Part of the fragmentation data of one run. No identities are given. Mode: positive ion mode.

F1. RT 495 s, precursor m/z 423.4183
peak,M/Z,abundance
1,189.064,12
2,241.112,13
3,277.094,15
4,295.139,49
5,309.153,16
6,333.145,20
7,335.150,13
8,351.078,45
9,369.078,38
10,401.200,17
11,402.167,13
12,403.188,100
13,404.167,37
14,405.189,39

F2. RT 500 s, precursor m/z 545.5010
peak,M/Z,abundance
1,198.996,13
2,231.032,100
3,232.047,13
4,293.144,22
5,294.130,4
6,311.184,3
7,337.088,4
8,355.203,4
9,469.192,6
10,501.240,36
11,502.221,11
12,513.159,9
13,515.020,2

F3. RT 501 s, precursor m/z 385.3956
peak,M/Z,abundance
1,147.145,10
2,173.040,9
3,185.108,19
4,201.130,22
5,213.110,12
6,215.122,13
7,227.098,10
8,231.121,9
9,291.140,10
10,321.295,14
11,337.266,12
12,349.176,32
13,367.200,100
14,368.182,15

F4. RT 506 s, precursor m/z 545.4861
peak,M/Z,abundance
1,198.998,10
2,231.030,97
3,232.101,6
4,293.130,32
5,311.218,4
6,501.216,40
7,502.227,11
8,503.117,5
9,513.167,15
10,514.168,8
11,526.188,100
12,527.152,40
13,528.126,8
14,529.091,5

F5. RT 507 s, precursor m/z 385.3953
peak,M/Z,abundance
1,163.120,11
2,201.145,10
3,203.148,8
4,213.138,13
5,215.126,17
6,217.134,9
7,231.138,10
8,255.164,9
9,321.186,13
10,337.169,14
11,339.222,16
12,349.157,41
13,367.193,100
14,368.230,19

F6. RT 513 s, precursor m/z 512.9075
peak,M/Z,abundance
1,199.025,29
2,293.143,94
3,294.139,16
4,337.145,11
5,355.170,14
6,396.084,12
7,424.115,30
8,434.153,12
9,442.046,32
10,469.215,18
11,470.063,100
12,471.053,24
13,494.153,50
14,495.197,11

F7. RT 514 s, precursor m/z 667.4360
peak,M/Z,abundance
1,293.133,7
2,311.173,14
3,312.060,3
4,335.083,12
5,337.086,4
6,353.057,100
7,354.033,12
8,355.084,37
9,356.140,10
10,365.054,2
11,623.220,14
12,624.177,3
13,648.363,4

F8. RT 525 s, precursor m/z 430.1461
peak,M/Z,abundance
1,150.064,5
2,217.935,5
3,250.025,5
4,264.043,13
5,265.939,3
6,281.998,30
7,282.965,5
8,306.042,7
9,316.050,3
10,394.164,5
11,410.159,47
12,411.147,14
13,412.164,100
14,413.144,32

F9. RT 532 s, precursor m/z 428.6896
peak,M/Z,abundance
1,248.001,2
2,249.972,3
3,264.012,5
4,266.041,7
5,281.976,14
6,283.045,3
7,306.081,4
8,315.979,2
9,391.220,3
10,394.144,16
11,409.297,6
12,410.143,30
13,411.149,9
14,412.127,100

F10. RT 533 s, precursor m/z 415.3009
peak,M/Z,abundance
1,119.120,9
2,190.043,8
3,207.998,18
4,224.059,7
5,226.012,41
6,268.011,38
7,292.086,8
8,302.062,8
9,354.171,14
10,378.174,8
11,395.142,61
12,396.162,100
13,397.161,31
14,398.107,11

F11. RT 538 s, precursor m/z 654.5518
peak,M/Z,abundance
1,600.024,2
2,618.158,28
3,619.174,13
4,620.129,3
5,636.182,100
6,637.108,32
7,638.137,8

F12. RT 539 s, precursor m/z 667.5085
peak,M/Z,abundance
1,335.068,70
2,336.039,17
3,337.077,3
4,353.051,100
5,354.039,15
6,355.059,7
7,623.184,11
8,624.130,5

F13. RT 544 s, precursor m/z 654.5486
peak,M/Z,abundance
1,618.140,22
2,619.136,11
3,620.091,2
4,636.152,100
5,637.137,34
6,638.226,12

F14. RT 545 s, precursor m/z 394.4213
peak,M/Z,abundance
1,119.085,7
2,136.076,100
3,137.074,9
4,162.088,2
5,204.030,7
6,231.084,23
7,232.086,5
8,233.085,4
9,259.077,7
10,277.081,6
11,366.122,24
12,367.061,5
13,376.089,4

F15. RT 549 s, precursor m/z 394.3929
peak,M/Z,abundance
1,119.044,9
2,136.053,100
3,137.068,9
4,162.032,3
5,204.020,9
6,231.103,21
7,232.055,6
8,233.171,5
9,259.058,6
10,260.046,3
11,277.079,7
12,366.090,19
13,367.143,6
14,376.101,4

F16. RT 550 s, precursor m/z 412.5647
peak,M/Z,abundance
1,231.981,5
2,290.121,11
3,291.164,2
4,360.147,2
5,378.135,16
6,394.141,100
7,395.135,24

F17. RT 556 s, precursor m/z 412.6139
peak,M/Z,abundance
1,231.978,2
2,290.120,16
3,291.142,3
4,378.118,6
5,393.308,3
6,394.101,100
7,395.088,23
8,396.134,3

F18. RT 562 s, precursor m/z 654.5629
peak,M/Z,abundance
1,492.250,2
2,618.146,47
3,619.162,29
4,620.187,6
5,636.147,100
6,637.152,35
7,637.654,3
8,638.129,5

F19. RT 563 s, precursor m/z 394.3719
peak,M/Z,abundance
1,118.977,5
2,136.075,100
3,137.125,9
4,204.008,9
5,231.089,21
6,232.106,5
7,233.141,6
8,247.982,13
9,249.047,5
10,259.028,6
11,277.125,8
12,366.136,19
13,367.126,6
14,376.125,10

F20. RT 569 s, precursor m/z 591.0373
peak,M/Z,abundance
1,349.230,12
2,367.225,39
3,460.933,10
4,508.170,46
5,509.166,14
6,555.248,10
7,558.218,8
8,559.184,100
9,560.198,32
10,571.138,19
11,572.056,22
12,572.225,12
13,573.156,31
14,574.033,10

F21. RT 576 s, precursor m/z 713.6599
peak,M/Z,abundance
1,293.027,6
2,311.108,7
3,321.041,5
4,322.104,2
5,354.093,4
6,355.090,16
7,381.036,8
8,399.089,100
9,400.030,14
10,400.212,4
11,513.160,13
12,638.648,2
13,651.026,5
14,669.157,6

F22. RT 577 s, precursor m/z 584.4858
peak,M/Z,abundance
1,411.128,4
2,412.183,12
3,413.279,3
4,428.113,6
5,429.153,22
6,430.112,7
7,446.075,5
8,497.016,10
9,499.013,5
10,565.170,18
11,565.718,3
12,566.174,100
13,567.111,31
14,568.184,11

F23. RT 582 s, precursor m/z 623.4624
peak,M/Z,abundance
1,369.023,33
2,423.143,100
3,424.158,20
4,434.104,17
5,441.179,13
6,450.105,30
7,477.170,55
8,495.216,52
9,496.199,11
10,551.181,76
11,552.258,15
12,569.182,84
13,604.148,100
14,605.142,19

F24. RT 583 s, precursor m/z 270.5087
peak,M/Z,abundance
1,113.017,21
2,211.105,100
3,213.240,21
4,215.021,15
5,218.897,47
6,226.959,38
7,228.137,3
8,233.149,94
9,250.143,6

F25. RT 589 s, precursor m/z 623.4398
peak,M/Z,abundance
1,369.136,20
2,423.150,52
3,434.138,13
4,450.178,15
5,495.268,23
6,551.154,32
7,563.052,17
8,564.033,25
9,569.107,26
10,570.213,14
11,581.062,17
12,604.121,100
13,605.210,34
14,606.094,18

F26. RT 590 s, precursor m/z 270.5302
peak,M/Z,abundance
1,111.146,17
2,113.103,30
3,142.029,21
4,187.157,54
5,200.178,19
6,204.990,34
7,215.053,41
8,227.281,52
9,232.897,16
10,243.253,32
11,250.080,44
12,251.006,100
13,253.094,18
14,266.209,27

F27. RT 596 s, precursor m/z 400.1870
peak,M/Z,abundance
1,165.072,7
2,194.152,7
3,209.927,12
4,227.065,8
5,235.990,23
6,245.084,11
7,282.083,21
8,300.138,17
9,364.143,19
10,365.158,7
11,380.086,13
12,381.316,12
13,382.118,100
14,383.209,27

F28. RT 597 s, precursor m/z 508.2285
peak,M/Z,abundance
1,236.045,13
2,315.968,12
3,325.960,21
4,344.068,15
5,362.021,30
6,375.269,13
7,396.132,14
8,463.121,13
9,471.076,100
10,472.099,38
11,489.227,12
12,490.126,79
13,491.177,29
14,492.119,15

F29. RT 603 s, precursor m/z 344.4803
peak,M/Z,abundance
1,102.111,41
2,120.121,100
3,163.022,6
4,201.022,7
5,203.116,4
6,241.240,4
7,244.919,4
8,271.084,5
9,297.931,6
10,299.129,11
11,300.284,94
12,301.310,6
13,326.678,7
14,327.097,9

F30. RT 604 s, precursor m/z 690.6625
peak,M/Z,abundance
1,297.165,46
2,298.077,54
3,327.080,67
4,328.060,79
5,342.081,68
6,393.039,32
7,494.130,35
8,507.174,35
9,538.108,100
10,545.113,45
11,628.203,39
12,646.161,49
13,672.234,69
14,673.168,33

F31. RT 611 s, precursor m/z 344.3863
peak,M/Z,abundance
1,102.047,30
2,120.108,49
3,138.116,29
4,185.116,13
5,186.218,15
6,240.173,100
7,241.081,36
8,244.904,30
9,284.189,28
10,300.265,70
11,319.803,15
12,325.188,24
13,327.348,26
14,342.219,17

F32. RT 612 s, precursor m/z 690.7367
peak,M/Z,abundance
1,461.166,33
2,580.057,39
3,626.129,36
4,643.035,32
5,645.183,50
6,650.710,34
7,656.110,34
8,666.654,36
9,671.069,77
10,671.305,63
11,672.272,100
12,673.250,79
13,674.043,52
14,680.909,32

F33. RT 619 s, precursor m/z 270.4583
peak,M/Z,abundance
1,140.991,48
2,142.897,27
3,150.990,25
4,151.897,37
5,186.084,38
6,193.147,35
7,196.053,64
8,205.898,25
9,213.092,100
10,215.088,37
11,233.164,43
12,242.146,31
13,251.031,99
14,255.959,50

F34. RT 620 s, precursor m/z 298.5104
peak,M/Z,abundance
1,147.959,2
2,148.959,3
3,153.026,3
4,180.030,54
5,181.060,16
6,245.182,5
7,250.024,3
8,263.130,5
9,271.061,3
10,277.269,6
11,278.211,9
12,279.273,5
13,280.054,100
14,281.096,8

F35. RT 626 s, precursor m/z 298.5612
peak,M/Z,abundance
1,179.985,31
2,180.218,7
3,182.092,7
4,183.084,3
5,199.896,3
6,231.022,4
7,238.053,2
8,255.308,3
9,262.100,6
10,279.285,2
11,280.028,100
12,280.944,12
13,281.192,4

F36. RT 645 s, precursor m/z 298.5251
peak,M/Z,abundance
1,142.051,6
2,147.897,11
3,180.009,67
4,209.142,3
5,226.020,3
6,243.209,6
7,279.147,23
8,279.879,100
9,280.116,42
10,281.017,11

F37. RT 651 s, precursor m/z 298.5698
peak,M/Z,abundance
1,125.115,7
2,144.959,7
3,180.006,75
4,181.070,7
5,182.208,5
6,183.114,100
7,195.116,11
8,198.897,7
9,251.199,10
10,261.147,6
11,279.187,59
12,279.958,48
13,280.176,64
14,280.957,18

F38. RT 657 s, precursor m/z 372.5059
peak,M/Z,abundance
1,102.135,3
2,120.109,90
3,121.105,8
4,227.025,13
5,268.173,4
6,296.315,4
7,310.310,10
8,325.279,4
9,328.311,100
10,336.803,2
11,346.156,3
12,353.167,19
13,354.237,5
14,355.250,7

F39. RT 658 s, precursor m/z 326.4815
peak,M/Z,abundance
1,148.118,6
2,171.046,4
3,184.134,17
4,185.841,5
5,186.216,100
6,187.204,13
7,204.920,7
8,227.928,8
9,269.090,5
10,271.130,12
11,296.235,12
12,297.102,9
13,301.956,7
14,307.120,5

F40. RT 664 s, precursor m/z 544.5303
peak,M/Z,abundance
1,173.057,3
2,175.106,13
3,215.134,4
4,251.135,5
5,253.114,4
6,269.146,7
7,377.278,100
8,378.308,30
9,393.302,16
10,394.246,6
11,411.288,22
12,412.327,4
13,526.224,4
14,529.203,6

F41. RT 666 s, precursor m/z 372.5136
peak,M/Z,abundance
1,119.944,11
2,177.102,15
3,194.102,14
4,207.968,12
5,224.037,25
6,225.984,93
7,250.050,15
8,268.286,22
9,297.203,11
10,328.371,11
11,335.303,10
12,353.252,100
13,354.107,94
14,355.145,21

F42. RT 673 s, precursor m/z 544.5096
peak,M/Z,abundance
1,189.063,8
2,377.276,54
3,378.244,7
4,393.284,8
5,411.300,11
6,463.217,100
7,464.173,33
8,465.215,40
9,466.183,12
10,470.339,7
11,525.248,15
12,526.230,18
13,527.201,16
14,529.240,17

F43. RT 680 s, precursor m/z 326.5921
peak,M/Z,abundance
1,162.866,19
2,197.053,64
3,213.147,30
4,253.053,100
5,253.897,30
6,269.055,31
7,271.087,85
8,272.085,24
9,274.828,23
10,282.147,20
11,284.147,18
12,289.147,26
13,307.166,18
14,308.336,20

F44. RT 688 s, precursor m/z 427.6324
peak,M/Z,abundance
1,235.149,14
2,282.008,25
3,285.146,22
4,301.093,16
5,303.188,64
6,311.257,64
7,312.287,17
8,324.382,15
9,327.169,24
10,381.202,16
11,408.276,33
12,409.240,100
13,410.182,72
14,411.157,19

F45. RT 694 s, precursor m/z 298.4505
peak,M/Z,abundance
1,120.078,5
2,152.955,5
3,180.044,83
4,181.945,4
5,209.139,2
6,248.053,2
7,254.896,3
8,261.206,2
9,269.205,3
10,278.116,3
11,279.224,19
12,280.064,100
13,280.915,8
14,294.772,5

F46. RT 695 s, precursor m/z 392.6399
peak,M/Z,abundance
1,131.070,31
2,133.028,26
3,136.094,28
4,155.074,27
5,159.144,85
6,161.098,36
7,172.077,100
8,173.025,39
9,174.109,79
10,215.174,31
11,267.116,42
12,268.133,57
13,364.254,28
14,375.291,27

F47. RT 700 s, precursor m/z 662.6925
peak,M/Z,abundance
1,218.073,11
2,236.114,5
3,336.101,74
4,337.136,14
5,354.146,10
6,435.042,3
7,449.207,33
8,450.120,6
9,481.170,3
10,535.192,3
11,549.224,100
12,550.176,23
13,551.246,11
14,607.294,2

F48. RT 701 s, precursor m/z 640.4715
peak,M/Z,abundance
1,196.096,100
2,214.054,45
3,215.100,7
4,299.085,7
5,399.192,7
6,411.741,9
7,427.198,31
8,445.261,12
9,459.229,21
10,527.242,33
11,528.224,7
12,612.264,11
13,621.401,10
14,622.089,8

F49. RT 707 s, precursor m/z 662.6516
peak,M/Z,abundance
1,218.068,18
2,336.089,93
3,337.103,17
4,365.109,13
5,449.225,57
6,495.162,29
7,496.209,12
8,549.234,100
9,550.155,19
10,551.239,63
11,607.302,45
12,643.378,16
13,644.143,13
14,645.190,15

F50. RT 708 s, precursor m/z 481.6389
peak,M/Z,abundance
1,283.114,16
2,284.080,2
3,355.152,100
4,356.188,24
5,357.227,3
6,464.420,2
7,464.902,2
8,465.145,4

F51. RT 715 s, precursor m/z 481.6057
peak,M/Z,abundance
1,283.121,22
2,284.171,2
3,310.165,3
4,355.181,100
5,356.157,20
6,412.199,2
7,436.090,2
8,452.425,3
9,462.111,4
10,463.229,11
11,464.316,6
12,464.793,3
13,465.262,40
14,466.203,2

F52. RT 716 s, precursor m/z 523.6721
peak,M/Z,abundance
1,193.019,58
2,206.983,82
3,207.165,69
4,410.174,50
5,424.088,64
6,425.125,100
7,465.105,61
8,475.272,51
9,501.398,52
10,503.571,49
11,504.024,61
12,505.091,86
13,505.961,59
14,518.179,57

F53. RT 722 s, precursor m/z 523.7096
peak,M/Z,abundance
1,207.149,80
2,267.220,36
3,322.022,49
4,377.210,49
5,391.246,100
6,431.177,50
7,463.220,79
8,479.045,47
9,487.306,50
10,489.225,32
11,503.369,42
12,504.249,47
13,506.150,82
14,519.751,51

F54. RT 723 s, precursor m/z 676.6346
peak,M/Z,abundance
1,218.077,11
2,232.036,6
3,336.109,94
4,337.137,14
5,350.163,55
6,351.131,8
7,354.137,10
8,449.221,21
9,463.251,30
10,464.185,6
11,549.199,44
12,550.230,10
13,563.214,100
14,564.200,20

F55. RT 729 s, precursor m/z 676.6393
peak,M/Z,abundance
1,218.064,16
2,336.104,60
3,337.096,10
4,350.144,43
5,351.142,5
6,354.147,12
7,449.241,14
8,463.146,21
9,464.219,6
10,481.254,7
11,549.220,29
12,550.223,8
13,563.259,100
14,564.199,29

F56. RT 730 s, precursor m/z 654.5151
peak,M/Z,abundance
1,186.094,12
2,196.130,66
3,210.086,100
4,211.156,10
5,214.065,33
6,228.152,35
7,441.360,11
8,459.167,21
9,527.123,37
10,541.252,20
11,542.185,14
12,626.305,12
13,635.561,9
14,636.169,21

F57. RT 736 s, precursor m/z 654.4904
peak,M/Z,abundance
1,196.097,26
2,210.178,23
3,214.075,11
4,371.142,10
5,459.183,100
6,570.104,13
7,574.821,13
8,580.664,10
9,587.148,10
10,592.033,13
11,635.225,30
12,636.201,45
13,637.381,16
14,646.144,21

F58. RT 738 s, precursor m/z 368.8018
peak,M/Z,abundance
1,155.148,10
2,200.215,100
3,208.897,10
4,224.865,12
5,257.127,11
6,294.680,17
7,326.068,11
8,327.020,9
9,329.822,12
10,341.115,11
11,349.070,15
12,349.941,11
13,350.169,13
14,352.212,9

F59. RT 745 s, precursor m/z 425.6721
peak,M/Z,abundance
1,230.994,14
2,267.140,12
3,281.118,13
4,285.125,71
5,299.051,12
6,301.227,18
7,311.126,12
8,363.184,12
9,381.245,32
10,391.231,16
11,406.223,13
12,407.255,100
13,408.223,29
14,409.254,46

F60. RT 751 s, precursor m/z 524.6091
peak,M/Z,abundance
1,240.047,8
2,241.097,5
3,313.277,100
4,314.280,19
5,331.069,9
6,357.715,8
7,358.199,11
8,358.691,6
9,359.184,96
10,359.663,40
11,360.147,49
12,361.145,11
13,387.096,5
14,479.076,8

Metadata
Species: Fungi
Mass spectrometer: amaZon X
Preparation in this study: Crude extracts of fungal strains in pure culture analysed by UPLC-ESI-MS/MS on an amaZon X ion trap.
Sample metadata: method: UPLC-ESI-MS/MS, amaZon X; setting: root endosphere isolate; material: crude extract of pure fungal culture
Title: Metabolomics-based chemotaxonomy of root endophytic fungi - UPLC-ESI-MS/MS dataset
